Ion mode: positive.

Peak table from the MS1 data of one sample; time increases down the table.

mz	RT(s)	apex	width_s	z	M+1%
528.270	299	6.0e1	3	-	-
476.134	299	5.0e1	4	2	77
178.994	299	4.9e1	5	-	-
558.665	300	1.7e2	5	2	74
560.166	300	7.6e1	4	-	-
448.242	300	5.5e1	3	-	-
133.977	300	5.2e1	6	-	-
193.053	300	5.2e1	5	-	-
469.130	300	6.2e1	4	-	-
563.079	301	8.9e1	5	-	-
565.071	301	5.9e1	2	-	-
355.119	302	1.2e2	6	-	-
147.939	302	6.6e1	7	-	-
331.135	302	4.1e1	4	-	-
303.049	302	2.0e2	3	1	22
517.067	303	1.3e2	4	-	-
809.300	303	4.4e1	5	-	-
476.039	303	1.9e2	3	-	-
176.112	303	1.8e2	3	-	-
480.123	303	1.5e2	3	-	-
952.155	303	5.1e1	2	-	-
273.058	303	4.1e1	3	-	-
519.067	303	4.1e1	3	-	-
182.082	304	1.2e2	3	-	-
391.081	304	6.2e1	3	-	-
335.160	304	5.8e1	3	-	-
100.959	305	4.1e1	22	-	-
350.116	306	9.8e1	3	-	-
801.232	306	6.9e1	3	-	-
579.169	306	5.2e1	7	-	-
423.207	306	4.4e1	3	-	-
160.043	306	4.2e1	3	-	-
595.174	307	5.5e1	8	-	-
130.968	307	4.3e1	11	-	-
145.955	308	1.1e2	8	-	-
182.964	309	6.1e1	18	-	-
202.125	309	4.6e1	6	-	-
178.995	309	5.1e1	11	-	-
651.274	310	1.2e2	4	1	39
186.979	310	7.5e1	8	1	20
736.309	311	8.3e1	5	-	-
292.015	311	5.6e1	3	-	-
1146.432	311	6.6e1	3	-	-
133.976	311	5.3e1	22	-	-
433.116	311	5.0e1	3	-	-
202.128	312	4.5e1	9	-	-
539.239	312	4.1e1	5	-	-
737.324	312	4.1e1	3	-	-
149.935	312	6.5e1	42	-	-
145.956	313	1.1e2	137	-	-
147.936	313	7.0e1	20	-	-
114.961	313	4.5e1	10	-	-
617.263	314	7.0e1	3	-	-
512.169	314	4.6e1	3	-	-
186.983	315	6.8e1	7	-	-
339.069	315	9.8e1	3	-	-
593.084	315	5.5e1	2	-	-
487.129	316	1.6e2	4	1	48
519.162	316	4.2e1	3	-	-
783.324	316	4.5e1	4	-	-
601.269	317	6.2e1	4	-	-
393.125	317	5.7e1	4	-	-
427.056	317	1.2e2	2	-	-
388.162	317	1.0e2	3	-	-
231.051	317	4.5e1	2	-	-
839.344	318	1.6e2	3	1	47
823.345	318	1.1e2	4	-	-
700.278	318	8.5e1	3	-	-
665.286	318	1.6e2	3	1	35
579.170	319	6.2e1	17	-	-
544.270	321	5.8e1	4	-	-
465.102	322	9.8e1	5	-	-
207.066	322	1.1e2	4	-	-
615.167	322	7.3e1	3	-	-
182.964	322	6.3e1	10	-	-
592.187	322	5.4e1	4	-	-
159.067	323	9.6e1	3	-	-
736.319	323	1.3e2	7	1	47
140.996	323	8.6e1	10	-	-
141.959	323	7.8e1	40	-	-
477.638	323	4.4e1	5	-	-
692.323	324	1.4e2	4	-	-
147.934	324	5.7e1	4	-	-
868.362	324	4.9e1	6	-	-
142.989	324	4.4e1	5	-	-
175.148	325	4.6e1	4	-	-
114.958	325	4.6e1	21	-	-
138.981	326	1.4e2	33	-	-
177.055	326	4.7e1	17	-	-
128.956	326	4.3e1	10	-	-
178.992	327	6.3e1	44	-	-
133.977	327	4.7e1	12	-	-
579.183	327	4.7e1	4	-	-
125.966	327	7.2e1	100	-	-
207.140	328	1.1e2	3	-	-
225.150	328	6.5e1	4	-	-
434.110	328	5.3e1	5	-	-
287.056	328	1.5e2	3	-	-
433.114	328	9.5e1	4	-	-
335.160	329	9.7e1	3	-	-
432.108	329	8.8e1	3	-	-
147.937	329	7.6e1	5	-	-
182.083	329	6.6e1	3	-	-
130.066	330	6.1e1	3	-	-
193.050	331	2.1e2	4	1	17
744.282	331	1.4e2	3	1	43
726.303	331	5.3e1	5	-	-
816.204	331	4.6e1	4	-	-
388.597	331	4.5e1	5	-	-
739.283	331	4.1e1	3	-	-
317.067	332	1.5e2	3	-	-
736.277	332	1.3e2	3	-	-
390.602	332	1.2e2	4	2	44
770.277	332	8.3e1	2	-	-
737.292	332	6.7e1	4	-	-
824.223	332	5.1e1	3	-	-
718.264	332	5.1e1	4	-	-
209.150	332	4.3e1	3	-	-
693.287	332	1.4e2	4	-	-
303.134	332	4.2e1	5	-	-
361.641	332	4.2e1	4	-	-
140.996	333	7.7e1	7	-	-
140.993	333	8.7e1	4	-	-
111.019	334	2.1e2	8	-	-
154.968	334	7.7e1	137	-	-
133.975	335	4.8e1	5	-	-
114.960	336	5.2e1	20	-	-
101.967	337	8.1e1	60	-	-
186.982	337	6.8e1	12	-	-
731.367	337	4.9e1	4	-	-
142.988	337	4.7e1	6	-	-
177.129	337	4.4e1	2	-	-
601.270	338	2.1e2	5	1	37
224.109	338	9.6e1	3	-	-
112.017	338	6.9e1	5	-	-
140.993	339	9.5e1	4	-	-
229.144	339	6.5e1	4	-	-
207.158	339	6.4e1	4	-	-
526.221	340	9.4e1	3	-	-
697.277	340	8.2e1	3	-	-
621.297	340	7.2e1	3	-	-
633.262	340	7.0e1	4	1	46
637.290	340	6.0e1	3	-	-
482.232	340	5.4e1	5	-	-
191.143	340	5.0e1	5	-	-
481.218	340	4.9e1	2	-	-
651.279	340	4.9e1	7	-	-
589.274	340	4.1e1	3	-	-
554.152	341	4.1e1	6	-	-
207.066	341	1.4e2	5	-	-
615.169	341	1.3e2	3	-	-
147.936	341	8.8e1	40	-	-
592.185	341	8.3e1	4	-	-
695.122	341	6.0e1	2	-	-
631.152	341	5.0e1	3	-	-
579.183	341	4.3e1	7	-	-
457.210	342	2.1e2	3	1	31
443.052	342	7.7e1	4	1	31
177.057	342	5.0e1	5	-	-
149.027	342	4.3e1	3	-	-
809.330	343	1.3e2	4	1	58
147.937	345	6.4e1	5	-	-
693.285	345	5.9e1	6	-	-
142.992	346	4.5e1	11	-	-
457.206	347	9.6e1	5	-	-
140.994	347	8.3e1	7	-	-
421.186	347	4.3e1	3	-	-
515.133	347	4.3e1	4	-	-
191.141	347	1.0e2	5	-	-
513.135	347	8.7e1	5	-	-
171.150	348	6.9e1	4	-	-
149.026	349	4.1e1	6	-	-
676.299	349	9.3e1	4	-	-
128.054	349	5.1e1	3	-	-
665.281	349	4.7e1	6	1	41
677.289	349	4.7e1	4	-	-
161.097	350	7.7e1	3	-	-
515.144	350	6.3e1	3	-	-
146.066	350	4.4e1	36	-	-
585.270	351	1.2e2	4	-	-
459.224	351	9.5e1	4	-	-
241.198	351	8.0e1	4	-	-
679.267	351	8.9e1	5	-	-
241.201	351	6.0e1	4	-	-
680.279	351	4.2e1	3	-	-
828.211	352	1.3e2	7	1	52
663.275	352	6.2e1	3	-	-
540.206	352	4.7e1	7	-	-
719.275	352	8.6e1	5	-	-
829.210	352	8.3e1	6	-	-
1477.643	352	7.1e1	3	1	91
1159.879	352	4.4e1	3	-	-
1160.896	352	4.3e1	3	-	-
827.719	352	4.2e1	3	-	-
740.679	353	1.9e2	4	-	-
398.609	353	1.8e2	7	2	38
737.712	353	1.7e2	3	-	-
762.766	353	1.7e2	4	-	-
838.244	353	1.7e2	6	1	48
1525.541	353	1.6e2	4	1	97
